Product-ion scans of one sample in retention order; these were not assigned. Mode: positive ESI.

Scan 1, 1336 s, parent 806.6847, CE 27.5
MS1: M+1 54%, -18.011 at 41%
67.0544 2
69.0699 3
81.0699 5
83.0854 3
86.0964 4
95.0853 5
97.1012 2
102.1276 5
109.1012 3
121.1008 2
135.1164 2
153.1269 4
184.0731 100
185.0770 3
265.2530 2
337.2744 3
339.2879 5
379.2840 2
491.4089 4
601.5175 13

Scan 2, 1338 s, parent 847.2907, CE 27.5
86.0963 3
167.0553 5
184.0731 100
185.0765 5
225.0425 6
239.0945 10
240.0950 3
299.0612 3
300.0616 2

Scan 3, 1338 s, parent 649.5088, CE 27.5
60.0447 2
67.0543 2
81.0698 3
93.0699 2
95.0854 4
121.1009 2
250.2524 11
251.2561 4
252.2680 11
253.2714 5
262.2525 97
263.2558 41
264.2680 100
265.2714 46
280.2629 13
281.2660 7
282.2786 16
283.2820 7
613.6098 2
631.6190 3

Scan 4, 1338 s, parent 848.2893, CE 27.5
86.0963 3
91.0573 5
167.0551 15
184.0730 100
185.0766 15
186.0775 2
221.0835 2
225.0424 16
226.0432 4
227.0407 3
239.0944 30
240.0949 8
241.0917 7
295.1025 4
299.0610 10
300.0616 4
301.0583 4

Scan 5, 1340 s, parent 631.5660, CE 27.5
60.0447 3
67.0543 2
81.0698 3
83.0855 3
95.0853 4
109.1012 2
121.1010 2
250.2525 11
251.2557 6
252.2678 6
253.2716 3
262.2524 100
263.2558 63
264.2680 61
265.2714 35
280.2629 13
281.2662 9
282.2784 10
283.2819 6
613.6121 3

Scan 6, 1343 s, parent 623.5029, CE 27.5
81.0698 2
95.0854 3
252.2680 11
253.2712 5
264.2679 100
265.2713 51
282.2785 14
283.2817 7

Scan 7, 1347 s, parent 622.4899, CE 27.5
252.2680 11
264.2680 100
282.2784 14
340.3568 2

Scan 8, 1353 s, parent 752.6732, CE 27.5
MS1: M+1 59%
88.1120 100

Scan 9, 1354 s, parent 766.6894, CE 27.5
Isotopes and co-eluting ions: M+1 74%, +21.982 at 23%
60.0810 3
102.1276 100
184.0731 3

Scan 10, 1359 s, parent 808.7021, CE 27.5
67.0543 2
69.0699 3
71.0854 2
81.0698 5
83.0854 5
86.0962 4
95.0854 6
97.1010 3
109.1009 4
121.1012 3
135.1169 3
153.1272 3
184.0730 100
185.0766 5
265.2523 2
339.2886 8
381.2982 3
491.4102 4
575.5016 9
603.5339 13

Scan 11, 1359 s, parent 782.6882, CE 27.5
57.0702 3
69.0699 4
71.0855 3
81.0698 4
83.0855 4
85.1009 2
86.0964 4
95.0854 5
97.1011 4
109.1010 4
121.1008 2
123.1166 3
135.1166 2
153.1271 4
184.0730 100
239.2359 2
265.2519 2
313.2734 7
339.2892 4
465.3933 4
491.4095 2
577.5181 22

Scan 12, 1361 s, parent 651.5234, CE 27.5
67.0543 4
69.0699 2
79.0541 2
81.0698 5
93.0698 3
95.0854 5
109.1010 3
121.1009 2
252.2679 11
253.2713 4
264.2679 100
265.2713 40
282.2784 15
283.2817 6

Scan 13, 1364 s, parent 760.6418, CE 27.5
86.0964 3
95.0854 2
184.0730 100
185.0766 3
463.3773 2

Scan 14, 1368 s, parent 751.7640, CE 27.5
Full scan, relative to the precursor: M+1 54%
60.0810 3
88.1120 9
102.1276 100

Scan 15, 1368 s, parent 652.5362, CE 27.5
67.0543 3
71.0855 2
81.0698 4
93.0699 2
95.0854 4
121.1009 3
252.2680 11
253.2715 11
264.2680 98
265.2713 100
266.2747 21
282.2785 14
283.2820 15
284.2850 4
369.3906 2
634.6392 2

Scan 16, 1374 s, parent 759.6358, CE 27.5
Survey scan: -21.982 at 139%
86.0961 3
184.0730 100
185.0765 4
299.0609 3

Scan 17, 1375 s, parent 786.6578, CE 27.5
81.0699 2
86.0963 3
95.0854 3
184.0730 100
185.0765 2
489.3958 2

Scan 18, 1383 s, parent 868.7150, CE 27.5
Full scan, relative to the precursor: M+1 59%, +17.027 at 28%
74.0964 100
551.4995 2
577.5154 3

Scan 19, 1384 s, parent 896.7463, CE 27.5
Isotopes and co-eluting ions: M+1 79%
60.0810 3
102.1276 100

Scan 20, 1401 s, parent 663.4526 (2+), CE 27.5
55.0292 3
57.0703 8
61.2583 3
71.0856 5
81.0699 5
83.0856 2
95.0856 7
97.1011 4
109.1013 4
136.0617 2
337.2734 4
339.2885 4
341.3046 9
342.3072 5
384.7752 4
412.7707 6
427.7570 2
439.2038 14
454.8186 8
469.8019 4
495.2651 100
496.8639 5
497.8670 2
511.8474 5
538.9102 5
551.3279 73
607.3911 31
663.4548 2

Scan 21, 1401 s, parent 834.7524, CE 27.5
86.0963 4
88.1120 42
184.0731 100
577.5197 2

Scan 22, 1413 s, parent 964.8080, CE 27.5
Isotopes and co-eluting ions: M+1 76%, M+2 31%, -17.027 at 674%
60.0811 4
88.1120 18
102.1276 100

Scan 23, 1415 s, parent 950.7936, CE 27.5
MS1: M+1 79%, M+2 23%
88.1120 100
102.1276 3

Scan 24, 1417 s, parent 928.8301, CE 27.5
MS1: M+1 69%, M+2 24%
60.0810 3
102.1276 100

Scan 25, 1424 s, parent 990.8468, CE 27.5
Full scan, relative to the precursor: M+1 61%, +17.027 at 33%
60.0810 3
88.1120 100

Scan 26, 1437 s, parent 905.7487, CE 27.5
60.0810 3
102.1276 100
103.1308 8

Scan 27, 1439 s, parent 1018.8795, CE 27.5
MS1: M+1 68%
88.1120 100
188.0915 5

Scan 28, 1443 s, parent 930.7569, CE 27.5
60.0810 3
74.0964 7
88.1120 6
102.1276 100

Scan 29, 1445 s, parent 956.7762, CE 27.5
60.0811 4
74.0964 5
88.1120 5
102.1276 100

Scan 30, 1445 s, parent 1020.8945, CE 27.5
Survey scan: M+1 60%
88.1120 100
89.1153 3
102.1277 3

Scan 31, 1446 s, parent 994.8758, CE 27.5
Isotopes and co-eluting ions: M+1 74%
88.1120 100

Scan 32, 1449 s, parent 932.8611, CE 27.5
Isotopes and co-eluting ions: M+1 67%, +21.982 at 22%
60.0811 3
74.0964 3
102.1276 100

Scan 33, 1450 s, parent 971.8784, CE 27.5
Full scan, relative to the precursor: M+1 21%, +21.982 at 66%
88.1120 100
89.1152 9
102.1276 9

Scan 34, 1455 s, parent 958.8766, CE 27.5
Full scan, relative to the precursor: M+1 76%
60.0810 3
102.1276 100

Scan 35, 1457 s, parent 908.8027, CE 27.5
57.0702 4
60.0810 3
71.0855 4
85.1011 3
102.1276 100
103.1309 20

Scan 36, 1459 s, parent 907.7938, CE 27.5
57.0702 3
60.0810 3
71.0855 3
74.0964 3
85.1011 3
102.1276 100
103.1308 10

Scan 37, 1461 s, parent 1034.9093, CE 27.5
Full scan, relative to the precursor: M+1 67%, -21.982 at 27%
60.0810 4
74.0964 3
102.1276 100

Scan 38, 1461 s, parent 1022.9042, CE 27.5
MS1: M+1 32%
88.1120 100
89.1151 3
102.1276 4

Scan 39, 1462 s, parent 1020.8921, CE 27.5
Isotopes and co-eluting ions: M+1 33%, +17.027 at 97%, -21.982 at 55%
60.0811 2
88.1120 100
170.0810 3
188.0916 10
189.0950 2

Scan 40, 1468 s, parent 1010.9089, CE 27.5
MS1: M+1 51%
60.0810 4
74.0964 2
88.1120 2
102.1276 100

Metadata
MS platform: Thermo Q Exactive Orbitrap
Run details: method: positive mode; run type: pooled QC; chromatography: Reversed phase; Imtakt Cadenza CD-C18 (150 x 2.1mm, 3um); sample source: Heart; genotype: WT; treatment: Control Diet
Data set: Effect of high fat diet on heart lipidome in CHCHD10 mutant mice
